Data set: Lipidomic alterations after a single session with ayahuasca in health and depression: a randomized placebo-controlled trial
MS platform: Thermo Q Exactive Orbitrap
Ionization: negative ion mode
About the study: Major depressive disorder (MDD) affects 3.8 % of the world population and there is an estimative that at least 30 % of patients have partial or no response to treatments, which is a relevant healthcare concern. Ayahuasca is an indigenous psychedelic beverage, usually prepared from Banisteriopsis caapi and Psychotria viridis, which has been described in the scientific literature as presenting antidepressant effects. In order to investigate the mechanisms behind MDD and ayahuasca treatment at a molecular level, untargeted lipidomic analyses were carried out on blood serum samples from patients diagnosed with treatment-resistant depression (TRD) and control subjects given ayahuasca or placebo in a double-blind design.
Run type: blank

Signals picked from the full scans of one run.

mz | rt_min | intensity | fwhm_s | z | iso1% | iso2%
294.8884 | 10.52 | 3.6e5 | 30 | - | - | -
750.3041 | 10.52 | 3.3e5 | 34 | - | - | -
235.9536 | 10.52 | 3.1e5 | 71 | - | - | -
360.0169 | 10.52 | 2.8e5 | 7 | - | - | -
338.9138 | 10.52 | 2.7e5 | 35 | - | - | -
538.3061 | 10.52 | 2.5e5 | 9 | - | - | -
548.3141 | 10.52 | 2.0e5 | 6 | - | - | -
766.2880 | 10.53 | 4.5e5 | 38 | - | - | -
316.9246 | 10.53 | 3.1e5 | 23 | - | - | -
268.9016 | 10.53 | 2.9e5 | 26 | - | - | -
595.2765 | 10.53 | 2.4e5 | 8 | - | - | -
711.3042 | 10.54 | 4.5e5 | 25 | - | - | -
315.9273 | 10.54 | 4.3e5 | 40 | - | - | -
598.3513 | 10.54 | 4.1e5 | 14 | - | - | -
550.8399 | 10.54 | 4.1e5 | 25 | - | - | -
285.0263 | 10.54 | 3.8e5 | 25 | - | - | -
572.8766 | 10.54 | 3.5e5 | 44 | - | - | -
209.9342 | 10.54 | 3.1e5 | 13 | - | - | -
113.0609 | 10.54 | 2.7e5 | 6 | - | - | -
491.2453 | 10.55 | 4.3e5 | 26 | - | - | -
711.3429 | 10.55 | 4.3e5 | 15 | - | - | -
563.2768 | 10.55 | 4.1e5 | 18 | - | - | -
314.9156 | 10.55 | 3.9e5 | 38 | - | - | -
547.2612 | 10.55 | 3.8e5 | 28 | - | - | -
245.1030 | 10.55 | 3.4e5 | 11 | - | - | -
690.5610 | 10.55 | 3.2e5 | 8 | - | - | -
621.0014 | 10.55 | 3.2e5 | 9 | - | - | -
621.2077 | 10.55 | 3.1e5 | 25 | - | - | -
440.9499 | 10.55 | 3.0e5 | 14 | - | - | -
717.3387 | 10.55 | 2.9e5 | 7 | - | - | -
341.1964 | 10.55 | 2.9e5 | 8 | - | - | -
561.3265 | 10.55 | 2.8e5 | 11 | - | - | -
100.9336 | 10.55 | 2.7e5 | 16 | - | - | -
141.0615 | 10.55 | 2.7e5 | 45 | - | - | -
602.3104 | 10.55 | 2.6e5 | 7 | - | - | -
360.8788 | 10.55 | 2.5e5 | 11 | - | - | -
169.9287 | 10.55 | 2.0e5 | 8 | - | - | -
561.4527 | 10.57 | 4.3e5 | 8 | - | - | -
639.2648 | 10.57 | 4.0e5 | 28 | - | - | -
712.3060 | 10.57 | 3.4e5 | 6 | - | - | -
569.3542 | 10.57 | 2.8e5 | 8 | - | - | -
759.5658 | 10.57 | 2.7e5 | 14 | - | - | -
234.9757 | 10.57 | 2.5e5 | 8 | - | - | -
124.8492 | 10.57 | 2.0e5 | 16 | - | - | -
428.9151 | 10.58 | 4.2e5 | 22 | - | - | -
336.9519 | 10.58 | 3.6e5 | 45 | - | - | -
471.2827 | 10.58 | 2.7e5 | 17 | - | - | -
112.9824 | 10.58 | 2.2e5 | 4 | - | - | -
389.1818 | 10.59 | 3.0e5 | 22 | - | - | -
389.2907 | 10.59 | 2.1e5 | 6 | - | - | -
465.0405 | 10.59 | 1.8e5 | 4 | - | - | -
661.5263 | 10.60 | 3.7e5 | 21 | - | - | -
328.8846 | 10.60 | 3.4e5 | 43 | - | - | -
216.9178 | 10.60 | 2.7e5 | 49 | - | - | -
441.0180 | 10.60 | 2.4e5 | 6 | - | - | -
387.1664 | 10.60 | 1.9e5 | 6 | - | - | -
217.0903 | 10.60 | 1.9e5 | 5 | - | - | -
141.0109 | 10.61 | 4.4e5 | 6 | - | - | -
291.0077 | 10.61 | 4.2e5 | 33 | - | - | -
950.6102 | 10.61 | 3.4e5 | 22 | - | - | -
437.0260 | 10.61 | 3.0e5 | 13 | - | - | -
360.0168 | 10.61 | 2.7e5 | 11 | - | - | -
125.0432 | 10.61 | 2.3e5 | 6 | - | - | -
396.8765 | 10.62 | 4.1e5 | 26 | - | - | -
534.8209 | 10.62 | 4.0e5 | 5 | - | - | -
333.1557 | 10.62 | 2.5e5 | 5 | - | - | -
516.8103 | 10.62 | 2.2e5 | 8 | - | - | -
174.9923 | 10.62 | 2.2e5 | 4 | - | - | -
476.9086 | 10.62 | 2.2e5 | 3 | - | - | -
315.1812 | 10.62 | 2.2e5 | 3 | - | - | -
178.9430 | 10.62 | 2.1e5 | 8 | - | - | -
693.3387 | 10.64 | 3.9e5 | 16 | - | - | -
671.2959 | 10.64 | 2.2e5 | 4 | - | - | -
466.4711 | 10.65 | 4.1e5 | 11 | - | - | -
608.4537 | 10.65 | 4.0e5 | 5 | - | - | -
510.9183 | 10.65 | 3.7e5 | 44 | - | - | -
252.9787 | 10.65 | 3.4e5 | 19 | - | - | -
127.9965 | 10.65 | 2.6e5 | 10 | - | - | -
257.0521 | 10.65 | 2.4e5 | 5 | - | - | -
150.0019 | 10.65 | 2.3e5 | 4 | - | - | -
141.0532 | 10.65 | 2.0e5 | 4 | - | - | -
667.3165 | 10.66 | 4.4e5 | 18 | - | - | -
156.9441 | 10.66 | 4.1e5 | 33 | - | - | -
769.3668 | 10.66 | 3.8e5 | 16 | - | - | -
442.9799 | 10.66 | 3.2e5 | 45 | - | - | -
761.7024 | 10.66 | 2.7e5 | 9 | - | - | -
726.2856 | 10.66 | 2.6e5 | 8 | - | - | -
478.9339 | 10.67 | 3.9e5 | 44 | - | - | -
507.4782 | 10.67 | 3.9e5 | 54 | - | - | -
713.3010 | 10.67 | 3.1e5 | 11 | - | - | -
727.2822 | 10.67 | 2.9e5 | 20 | - | - | -
456.9347 | 10.67 | 2.9e5 | 15 | - | - | -
332.8838 | 10.68 | 3.2e5 | 6 | - | - | -
259.1190 | 10.68 | 2.6e5 | 10 | - | - | -
319.0339 | 10.68 | 2.0e5 | 15 | - | - | -
141.0112 | 10.69 | 4.5e5 | 8 | - | - | -
375.8944 | 10.69 | 4.1e5 | 40 | - | - | -
334.9929 | 10.69 | 3.4e5 | 22 | - | - | -
703.6610 | 10.69 | 3.0e5 | 7 | - | - | -
275.9714 | 10.69 | 2.7e5 | 11 | - | - | -
187.0976 | 10.69 | 2.6e5 | 7 | - | - | -
813.3368 | 10.69 | 2.2e5 | 7 | - | - | -
612.3669 | 10.71 | 2.9e5 | 11 | - | - | -
183.0330 | 10.72 | 3.5e5 | 20 | - | - | -
285.0263 | 10.72 | 3.2e5 | 16 | - | - | -
461.2396 | 10.72 | 3.1e5 | 23 | - | - | -
156.0013 | 10.72 | 3.1e5 | 46 | - | - | -
334.9385 | 10.72 | 3.0e5 | 20 | - | - | -
343.1763 | 10.72 | 2.8e5 | 4 | - | - | -
373.0106 | 10.72 | 2.6e5 | 11 | - | - | -
416.9760 | 10.73 | 4.5e5 | 40 | - | - | -
418.9675 | 10.73 | 4.0e5 | 42 | - | - | -
483.0012 | 10.73 | 3.9e5 | 10 | - | - | -
500.9157 | 10.73 | 3.7e5 | 7 | - | - | -
372.8864 | 10.73 | 3.5e5 | 38 | - | - | -
209.0042 | 10.73 | 3.3e5 | 13 | - | - | -
275.0261 | 10.73 | 2.3e5 | 5 | - | - | -
704.6636 | 10.73 | 2.0e5 | 6 | - | - | -
492.9622 | 10.74 | 3.7e5 | 50 | - | - | -
203.9908 | 10.74 | 3.6e5 | 39 | - | - | -
440.9496 | 10.74 | 3.2e5 | 24 | - | - | -
372.9394 | 10.74 | 2.4e5 | 11 | - | - | -
318.0367 | 10.75 | 3.3e5 | 60 | - | - | -
242.1763 | 10.75 | 3.1e5 | 12 | - | - | -
531.2843 | 10.76 | 4.5e5 | 50 | - | - | -
705.6763 | 10.76 | 4.4e5 | 15 | - | - | -
496.8905 | 10.76 | 3.8e5 | 33 | - | - | -
301.0108 | 10.76 | 3.1e5 | 53 | - | - | -
472.9171 | 10.76 | 2.7e5 | 5 | - | - | -
661.5260 | 10.76 | 2.4e5 | 8 | - | - | -
365.0319 | 10.78 | 3.3e5 | 40 | - | - | -
749.7026 | 10.78 | 3.0e5 | 13 | - | - | -
126.9871 | 10.78 | 2.8e5 | 4 | - | - | -
158.1267 | 10.78 | 2.6e5 | 7 | - | - | -
417.2500 | 10.78 | 2.4e5 | 14 | - | - | -
302.9991 | 10.79 | 4.4e5 | 49 | - | - | -
457.9990 | 10.79 | 3.8e5 | 57 | - | - | -
140.9721 | 10.79 | 2.6e5 | 37 | - | - | -
433.2079 | 10.79 | 2.3e5 | 4 | - | - | -
429.2491 | 10.79 | 2.3e5 | 4 | - | - | -
375.2388 | 10.79 | 2.0e5 | 9 | - | - | -
255.1238 | 10.80 | 2.5e5 | 9 | - | - | -
196.9943 | 10.81 | 4.2e5 | 51 | - | - | -
396.9827 | 10.81 | 4.1e5 | 55 | - | - | -
445.2583 | 10.81 | 3.1e5 | 6 | - | - | -
217.0880 | 10.81 | 2.9e5 | 67 | - | - | -
183.0330 | 10.81 | 2.9e5 | 11 | - | - | -
561.3266 | 10.81 | 2.7e5 | 8 | - | - | -
475.2546 | 10.81 | 2.4e5 | 9 | - | - | -
549.5255 | 10.82 | 3.7e5 | 29 | - | - | -
900.5951 | 10.82 | 3.4e5 | 24 | - | - | -
389.0765 | 10.82 | 3.0e5 | 10 | - | - | -
876.3016 | 10.82 | 2.7e5 | 10 | - | - | -
511.3313 | 10.84 | 3.5e5 | 4 | - | - | -
839.3255 | 10.84 | 3.1e5 | 23 | - | - | -
745.7077 | 10.84 | 3.1e5 | 9 | - | - | -
416.9416 | 10.84 | 3.0e5 | 27 | - | - | -
605.4623 | 10.84 | 2.8e5 | 10 | - | - | -
309.1737 | 10.84 | 2.3e5 | 6 | - | - | -
300.0807 | 10.85 | 3.6e5 | 45 | - | - | -
627.5205 | 10.86 | 4.5e5 | 5 | - | - | -
203.9826 | 10.86 | 3.6e5 | 99 | - | - | -
378.9850 | 10.86 | 3.1e5 | 16 | - | - | -
202.9969 | 10.86 | 3.1e5 | 17 | - | - | -
204.0001 | 10.86 | 2.9e5 | 16 | - | - | -
472.9172 | 10.86 | 2.6e5 | 9 | - | - | -
716.5904 | 10.87 | 3.4e5 | 4 | - | - | -
253.2174 | 10.87 | 3.1e5 | 10 | - | - | -
399.2385 | 10.87 | 2.3e5 | 8 | - | - | -
496.8904 | 10.87 | 2.3e5 | 6 | - | - | -
437.0259 | 10.87 | 2.2e5 | 4 | - | - | -
211.1341 | 10.87 | 2.1e5 | 7 | - | - | -
429.2127 | 10.87 | 1.9e5 | 4 | - | - | -
287.0447 | 10.88 | 3.1e5 | 55 | - | - | -
483.0010 | 10.88 | 2.9e5 | 5 | - | - | -
803.7501 | 10.88 | 2.4e5 | 9 | - | - | -
234.9758 | 10.88 | 2.3e5 | 15 | - | - | -
303.1449 | 10.88 | 2.2e5 | 9 | - | - | -
418.9550 | 10.88 | 1.7e5 | 6 | - | - | -
679.5520 | 10.89 | 4.2e5 | 5 | - | - | -
371.1709 | 10.89 | 2.9e5 | 35 | - | - | -
585.3321 | 10.89 | 2.8e5 | 5 | - | - | -
315.1813 | 10.89 | 2.5e5 | 15 | - | - | -
198.9756 | 10.91 | 2.7e5 | 16 | - | - | -
297.0081 | 10.92 | 3.5e5 | 56 | - | - | -
285.1343 | 10.92 | 2.4e5 | 4 | - | - | -
651.2465 | 10.92 | 2.4e5 | 11 | - | - | -
529.4626 | 10.93 | 4.1e5 | 4 | - | - | -
791.7495 | 10.93 | 3.5e5 | 11 | - | - | -
151.0400 | 10.93 | 2.9e5 | 7 | - | - | -
227.1653 | 10.94 | 2.8e5 | 11 | - | - | -
301.2022 | 10.94 | 2.3e5 | 3 | - | - | -
401.1818 | 10.94 | 2.0e5 | 5 | - | - | -
690.5615 | 10.94 | 1.8e5 | 7 | - | - | -
478.9860 | 10.95 | 2.7e5 | 9 | - | - | -
194.9886 | 10.95 | 2.0e5 | 9 | - | - | -
475.2546 | 10.97 | 3.7e5 | 11 | - | - | -
508.5179 | 10.97 | 3.5e5 | 11 | - | - | -
592.9215 | 10.97 | 3.2e5 | 21 | - | - | -
243.1602 | 10.97 | 3.1e5 | 19 | - | - | -
